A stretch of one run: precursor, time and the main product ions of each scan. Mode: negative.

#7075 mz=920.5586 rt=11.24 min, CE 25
above 30% of base peak | 146.9607 / 174.9558
below 10% | 75.9952 / 111.9525

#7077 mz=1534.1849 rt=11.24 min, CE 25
above 30% of base peak | 255.2337 / 281.2495 / 728.5636 / 730.5776
below 10% | 253.2183 / 283.2679 / 464.3131 / 704.5628 / 754.5804 / 788.5717

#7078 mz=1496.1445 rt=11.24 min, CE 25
above 30% of base peak | 305.2496 / 331.2653 / 750.5469
10-30% | 436.2850
below 10% | 301.9034 / 303.2324 / 306.2531 / 462.3006 / 724.5324 / 776.5564

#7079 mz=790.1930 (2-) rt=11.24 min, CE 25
above 30% of base peak | 255.2337 / 281.2496 / 730.5786
below 10% | 466.3324 / 492.3486

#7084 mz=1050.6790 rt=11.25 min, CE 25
above 30% of base peak | 1050.6810
below 10% | 96.9593 / 105.1035 / 153.9176 / 301.8971 / 693.8191 / 902.6335 / 1045.3298

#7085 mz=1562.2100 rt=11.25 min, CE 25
above 30% of base peak | 255.2337 / 281.2496 / 730.5781 / 756.5934
10-30% | 282.2528 / 731.5770
below 10% | 256.2380 / 492.3481 / 754.5777 / 755.5803

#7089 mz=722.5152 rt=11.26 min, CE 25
above 30% of base peak | 303.2342
below 10% | 722.5151

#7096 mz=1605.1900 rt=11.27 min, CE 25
above 30% of base peak | 112.9849
below 10% | 95.2065 / 125.7509 / 129.8400 / 137.9487 / 281.2509 / 447.2664 / 730.5708 / 731.5780 / 965.8809

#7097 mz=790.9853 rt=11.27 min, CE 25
above 30% of base peak | 255.2336 / 281.2495 / 730.5786
10-30% | 282.2526 / 731.5824
below 10% | 253.2184 / 256.2369 / 448.3249 / 466.3326 / 492.3485

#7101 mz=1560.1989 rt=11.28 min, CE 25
above 30% of base peak | 281.2494 / 730.5778 / 754.5761
10-30% | 255.2329 / 307.2655
below 10% | 85.1881 / 151.7841 / 279.2330 / 728.5585 / 1402.6204

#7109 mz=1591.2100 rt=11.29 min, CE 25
above 30% of base peak | 281.2499 / 357.2816 / 730.5806 / 784.5897 / 785.5940
10-30% | 255.2341 / 282.2522 / 731.5823 / 776.5630 / 777.5665

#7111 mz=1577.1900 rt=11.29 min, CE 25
above 30% of base peak | 281.2502 / 357.2832
10-30% | 112.9850 / 114.3283 / 204.0989 / 209.2560 / 255.2327 / 730.5769 / 731.5801 / 770.5742

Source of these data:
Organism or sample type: Homo sapiens
Acquired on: ABI Sciex 6600 TripleTOF
Run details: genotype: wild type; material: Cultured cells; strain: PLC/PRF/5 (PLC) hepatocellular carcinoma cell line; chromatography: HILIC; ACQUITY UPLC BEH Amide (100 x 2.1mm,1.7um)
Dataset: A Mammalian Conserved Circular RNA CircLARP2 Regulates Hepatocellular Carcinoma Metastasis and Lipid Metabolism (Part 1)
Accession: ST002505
